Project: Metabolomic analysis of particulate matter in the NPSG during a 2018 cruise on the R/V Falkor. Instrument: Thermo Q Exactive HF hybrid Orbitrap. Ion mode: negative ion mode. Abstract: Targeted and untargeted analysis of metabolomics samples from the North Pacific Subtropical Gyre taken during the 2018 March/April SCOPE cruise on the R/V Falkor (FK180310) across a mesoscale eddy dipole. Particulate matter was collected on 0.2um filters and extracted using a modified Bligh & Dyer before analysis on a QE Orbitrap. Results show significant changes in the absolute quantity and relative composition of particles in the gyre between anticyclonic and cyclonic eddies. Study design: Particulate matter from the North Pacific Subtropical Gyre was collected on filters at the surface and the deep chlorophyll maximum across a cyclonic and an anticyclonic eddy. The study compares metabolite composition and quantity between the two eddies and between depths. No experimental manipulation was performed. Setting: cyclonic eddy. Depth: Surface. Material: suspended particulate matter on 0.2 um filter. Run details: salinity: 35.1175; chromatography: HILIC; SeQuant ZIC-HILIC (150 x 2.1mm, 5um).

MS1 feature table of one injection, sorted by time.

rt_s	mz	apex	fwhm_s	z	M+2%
499	122.035	2.4e5	7	-	-
499	66.009	1.8e5	11	-	-
499	232.925	1.7e5	51	-	-
499	93.960	1.1e5	49	-	-
499	257.925	1.1e5	21	-	-
499	347.172	8.0e4	20	-	-
499	127.050	7.6e4	9	-	-
499	212.862	6.6e4	17	-	-
499	139.050	6.3e4	7	-	-
499	216.856	5.5e4	8	-	-
499	190.816	4.7e4	21	-	-
500	222.815	8.6e4	15	-	-
500	214.859	8.4e4	26	-	-
500	257.103	7.4e4	26	-	-
500	138.859	6.8e4	35	-	-
500	137.035	6.4e4	12	-	-
500	261.135	5.3e4	15	-	-
501	314.906	2.9e5	28	-	-
501	224.812	1.7e5	26	-	-
501	61.027	1.5e5	20	-	-
501	380.906	8.3e4	7	-	-
502	61.001	3.9e5	12	-	-
502	204.848	8.0e4	36	-	-
502	263.018	7.6e4	15	-	-
502	247.119	7.0e4	37	-	-
503	168.884	5.9e4	5	-	-
503	243.087	5.6e4	33	-	-
503	434.893	4.1e4	6	-	-
504	187.097	2.1e5	33	-	-
504	246.057	1.7e5	66	-	-
504	335.172	6.5e4	39	-	-
504	253.942	6.2e4	7	-	-
504	128.034	6.1e4	30	-	-
505	330.919	5.2e5	35	1	53
505	188.879	1.6e5	23	-	-
505	189.040	7.7e4	40	-	-
505	206.075	7.3e4	35	-	-
505	249.098	5.4e4	15	-	-
505	127.075	5.3e4	4	-	-
506	198.954	5.7e5	46	-	-
506	60.983	4.4e5	14	-	-
506	96.921	3.9e5	26	-	-
506	234.931	9.7e4	29	-	-
506	261.098	6.7e4	20	-	-
506	155.070	4.7e4	7	-	-
507	60.967	3.4e5	5	-	-
507	96.953	5.1e4	8	-	-
507	183.067	5.1e4	16	-	-
508	61.017	3.4e5	7	-	-
508	197.957	1.3e5	43	-	-
508	190.876	7.6e4	39	-	-
508	188.847	7.2e4	28	-	-
508	177.040	5.5e4	32	-	-
508	132.983	4.2e4	9	-	-
508	254.939	1.0e5	19	-	-
508	227.308	9.8e4	20	-	-
508	60.974	9.2e4	13	-	-
508	169.051	4.0e4	8	-	-
509	258.921	3.3e5	31	-	-
509	170.913	1.4e5	28	-	-
509	168.916	1.2e5	54	-	-
509	259.921	8.1e4	15	-	-
509	60.975	6.7e4	6	-	-
509	235.082	5.8e4	28	-	-
509	194.803	5.6e4	34	-	-
509	293.176	5.6e4	7	-	-
509	315.145	5.5e4	10	-	-
509	110.933	4.8e4	16	-	-
510	252.942	2.0e5	41	-	-
510	116.024	7.5e4	17	-	-
511	244.083	2.4e5	16	-	-
511	276.932	1.4e5	31	-	-
511	122.035	1.3e5	8	-	-
511	289.070	8.0e4	29	-	-
511	165.019	5.2e4	27	-	-
511	216.089	5.0e4	6	-	-
511	99.019	4.5e4	20	-	-
511	189.880	4.2e4	8	-	-
512	60.870	1.9e5	5	-	-
512	96.008	7.7e4	6	-	-
512	111.019	7.1e4	9	-	-
512	291.109	4.5e4	8	-	-
513	131.035	3.2e5	13	-	-
513	121.051	2.1e5	10	-	-
513	93.008	1.5e5	10	-	-
513	90.009	1.4e5	12	-	-
513	65.997	1.1e5	11	-	-
513	66.009	9.6e4	8	-	-
513	146.071	9.1e4	19	-	-
513	172.062	8.8e4	20	-	-
513	225.089	8.1e4	9	-	-
513	114.019	7.8e4	15	-	-
513	121.040	7.4e4	19	-	-
513	119.024	7.4e4	10	-	-
513	149.046	6.6e4	10	-	-
514	61.004	8.0e4	18	-	-
514	119.034	6.3e4	25	-	-
514	138.066	5.3e4	17	-	-
514	321.156	3.4e4	7	-	-
515	160.841	3.2e5	4	-	-
515	197.807	3.1e5	6	-	-
515	150.886	1.5e5	8	-	-
515	307.140	1.1e5	45	-	-
515	152.883	1.1e5	10	-	-
515	199.954	8.1e4	29	-	-
515	168.884	4.8e4	20	-	-
516	181.071	6.5e4	13	-	-
516	331.140	4.2e4	6	-	-
516	247.082	4.1e4	27	-	-
516	231.124	4.0e4	26	-	-
516	219.124	3.3e4	9	-	-
517	287.114	4.5e4	13	-	-
518	61.001	2.1e5	7	-	-
518	248.054	6.3e4	57	-	-
518	319.140	5.8e4	15	-	-
518	284.268	5.1e4	10	-	-
519	217.048	3.1e5	17	-	-
519	60.967	2.6e5	7	-	-
519	219.045	1.1e5	13	-	-
519	235.119	7.7e4	23	-	-
519	253.942	4.5e4	13	-	-
519	69.008	4.3e4	9	-	-
519	155.071	3.3e4	6	-	-
520	130.956	5.3e4	60	-	-
520	171.138	4.5e4	18	-	-
520	259.082	3.7e4	6	-	-
521	61.001	2.5e5	20	-	-
521	133.040	4.0e4	20	-	-
521	88.003	3.2e4	9	-	-
522	127.075	5.3e4	16	-	-
522	199.097	4.4e4	13	-	-
522	96.953	3.0e4	9	-	-
523	347.172	4.8e4	25	-	-
523	293.124	3.3e4	10	-	-
523	155.011	2.9e4	7	-	-
524	257.939	6.7e4	22	-	-
524	146.071	5.4e4	25	-	-
524	187.883	3.3e4	7	-	-
524	172.910	3.0e4	7	-	-
524	303.109	2.4e4	8	-	-
525	291.109	4.2e4	19	-	-
525	123.055	3.5e4	19	-	-
526	61.027	3.9e4	13	-	-
526	196.801	3.9e4	8	-	-
526	189.880	3.4e4	9	-	-
526	111.044	3.0e4	19	-	-
526	150.055	2.7e4	7	-	-
527	60.870	1.2e5	12	-	-
527	196.064	5.6e4	35	-	-
527	303.145	4.2e4	24	-	-
527	200.931	4.2e4	25	-	-
527	61.998	4.0e4	8	-	-
527	136.891	3.3e4	13	-	-
527	219.124	3.0e4	9	-	-
528	375.203	3.5e4	5	-	-
528	263.018	3.0e4	7	-	-
529	227.312	6.1e4	21	-	-
529	311.169	3.0e4	7	-	-
530	288.909	4.1e4	8	-	-
531	60.983	2.0e5	16	-	-
531	146.035	4.8e4	8	-	-
531	138.019	4.3e4	33	-	-
531	95.957	3.5e4	6	-	-
531	169.050	3.0e4	6	-	-
531	183.067	2.4e4	8	-	-
531	227.093	2.2e4	6	-	-
532	210.078	3.8e4	5	-	-
532	196.025	3.4e4	14	-	-
532	284.268	3.4e4	7	-	-
532	188.847	3.3e4	18	-	-
533	287.125	1.4e5	13	-	-
533	131.035	1.3e5	6	-	-
533	323.102	5.5e4	11	-	-
533	96.008	4.8e4	10	-	-
533	149.046	3.7e4	13	-	-
533	123.019	3.7e4	11	-	-
533	140.046	3.4e4	18	-	-
533	216.088	3.4e4	10	-	-
533	435.490	3.3e4	6	-	-
534	65.013	1.4e5	5	-	-
534	122.035	1.2e5	4	-	-
534	136.051	1.2e5	6	-	-
534	68.013	1.1e5	7	-	-
534	107.024	9.0e4	7	-	-
534	93.008	7.2e4	7	-	-
534	172.062	5.0e4	7	-	-
534	108.019	4.8e4	9	-	-
534	114.019	3.9e4	14	-	-
534	160.051	3.8e4	17	-	-
534	138.030	3.7e4	10	-	-
534	270.798	3.3e4	7	-	-
534	127.075	3.2e4	18	-	-
534	227.129	3.1e4	10	-	-
534	81.045	3.0e4	19	-	-
534	268.801	2.7e4	7	-	-
534	184.062	2.5e4	9	-	-
535	87.971	3.4e5	12	-	-
535	65.997	1.3e5	5	-	-
535	69.008	7.6e4	12	-	-
535	106.922	6.8e4	18	-	-
